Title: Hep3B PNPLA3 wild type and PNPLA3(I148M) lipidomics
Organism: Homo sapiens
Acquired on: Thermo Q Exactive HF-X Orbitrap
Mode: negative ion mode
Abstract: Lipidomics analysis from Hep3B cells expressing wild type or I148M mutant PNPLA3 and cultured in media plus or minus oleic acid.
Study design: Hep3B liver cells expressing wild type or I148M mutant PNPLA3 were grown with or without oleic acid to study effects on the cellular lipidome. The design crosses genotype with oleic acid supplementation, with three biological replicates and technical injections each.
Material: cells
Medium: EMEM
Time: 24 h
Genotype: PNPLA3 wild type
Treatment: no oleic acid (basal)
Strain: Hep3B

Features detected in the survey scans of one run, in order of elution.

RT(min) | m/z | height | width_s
14.42 | 297.1620 | 5.9e4 | 13
14.42 | 742.5382 | 5.9e4 | 4
14.44 | 744.9280 | 1.8e5 | 7
14.44 | 828.5170 | 1.7e5 | 8
14.44 | 612.5588 | 1.4e5 | 6
14.44 | 1600.1513 | 1.3e5 | 12
14.44 | 946.5873 | 1.2e5 | 28
14.44 | 1512.0960 | 1.0e5 | 7
14.44 | 948.5178 | 9.9e4 | 14
14.44 | 810.6034 | 8.7e4 | 17
14.44 | 232.9310 | 4.8e4 | 14
14.45 | 214.4514 | 1.7e5 | 10
14.45 | 511.4731 | 7.8e4 | 22
14.47 | 776.5581 | 2.9e5 | 9
14.47 | 962.5661 | 2.9e5 | 25
14.47 | 800.6276 | 2.1e5 | 5
14.47 | 1449.8427 | 1.4e5 | 6
14.47 | 825.6486 | 1.3e5 | 10
14.47 | 850.5584 | 8.0e4 | 11
14.47 | 313.2383 | 7.7e4 | 10
14.47 | 727.6476 | 7.4e4 | 48
14.47 | 1031.5564 | 7.2e4 | 22
14.47 | 302.8275 | 6.6e4 | 12
14.47 | 208.4029 | 4.6e4 | 16
14.48 | 836.6193 | 2.1e5 | 24
14.48 | 832.5334 | 1.8e5 | 20
14.48 | 839.6557 | 1.2e5 | 16
14.48 | 889.5780 | 1.1e5 | 8
14.48 | 1335.8538 | 1.0e5 | 8
14.48 | 212.9989 | 4.9e4 | 20
14.48 | 841.6245 | 4.9e4 | 20
14.50 | 694.6003 | 1.6e5 | 8
14.50 | 206.9723 | 1.2e5 | 328
14.50 | 832.1563 | 1.1e5 | 7
14.50 | 1647.2343 | 9.2e4 | 21
14.50 | 970.5892 | 6.7e4 | 19
14.51 | 1095.8531 | 1.9e5 | 37
14.51 | 1148.7684 | 1.8e5 | 7
14.51 | 714.5446 | 5.6e4 | 6
14.51 | 440.4192 | 5.0e4 | 15
14.51 | 1983.3838 | 5.0e4 | 4
14.51 | 285.2073 | 4.0e4 | 17
14.52 | 902.6019 | 3.2e5 | 25
14.52 | 1262.7595 | 1.9e5 | 7
14.52 | 833.0350 | 8.9e4 | 6
14.52 | 947.5901 | 7.1e4 | 14
14.52 | 736.5839 | 6.2e4 | 12
14.54 | 214.4473 | 1.1e5 | 9
14.54 | 208.4078 | 4.1e4 | 11
14.54 | 699.4964 | 4.0e4 | 76
14.54 | 723.4984 | 3.6e4 | 30
14.56 | 742.5397 | 6.2e4 | 21
14.56 | 984.5571 | 5.3e4 | 14
14.56 | 792.5753 | 4.4e4 | 17
14.56 | 829.5781 | 3.7e4 | 5
14.57 | 688.5895 | 2.4e5 | 8
14.57 | 969.5864 | 2.1e5 | 24
14.57 | 756.5795 | 1.3e5 | 6
14.57 | 1030.5530 | 1.2e5 | 29
14.57 | 304.9140 | 1.1e5 | 217
14.57 | 767.5439 | 6.7e4 | 11
14.57 | 884.5661 | 5.1e4 | 11
14.59 | 1036.5701 | 1.5e5 | 23
14.59 | 733.5595 | 7.9e4 | 8
14.59 | 1098.5412 | 7.6e4 | 14
14.59 | 715.6130 | 6.3e4 | 38
14.59 | 1689.2070 | 4.2e4 | 8
14.60 | 764.5591 | 1.2e5 | 6
14.60 | 673.4819 | 1.1e5 | 214
14.60 | 991.6345 | 6.9e4 | 20
14.60 | 1104.5575 | 6.8e4 | 22
14.61 | 776.6028 | 4.4e4 | 8
14.61 | 943.5711 | 4.0e4 | 5
14.63 | 678.5488 | 2.7e5 | 20
14.63 | 892.6034 | 1.4e5 | 21
14.63 | 708.6154 | 7.9e4 | 5
14.63 | 497.4580 | 4.4e4 | 6
14.63 | 907.5506 | 3.6e4 | 9
14.64 | 862.5591 | 2.5e5 | 8
14.64 | 1164.7635 | 1.6e5 | 6
14.64 | 780.6368 | 4.4e4 | 7
14.64 | 924.5291 | 4.3e4 | 5
14.64 | 744.5924 | 4.0e4 | 9
14.64 | 295.2278 | 3.7e4 | 61
14.66 | 769.6212 | 1.6e5 | 13
14.66 | 894.6285 | 1.3e5 | 7
14.66 | 778.6367 | 9.6e4 | 35
14.66 | 650.5731 | 7.9e4 | 7
14.66 | 930.5465 | 7.4e4 | 7
14.66 | 750.5292 | 6.9e4 | 53
14.66 | 853.6611 | 6.5e4 | 8
14.66 | 959.6028 | 5.6e4 | 16
14.66 | 932.5598 | 4.4e4 | 12
14.66 | 581.1385 | 4.1e4 | 26
14.67 | 1309.8368 | 7.6e4 | 9
14.67 | 718.5629 | 6.0e4 | 5
14.67 | 668.5843 | 5.0e4 | 5
14.69 | 897.6323 | 2.8e5 | 18
14.69 | 1423.8290 | 2.1e5 | 7
14.69 | 1397.8523 | 1.6e5 | 7
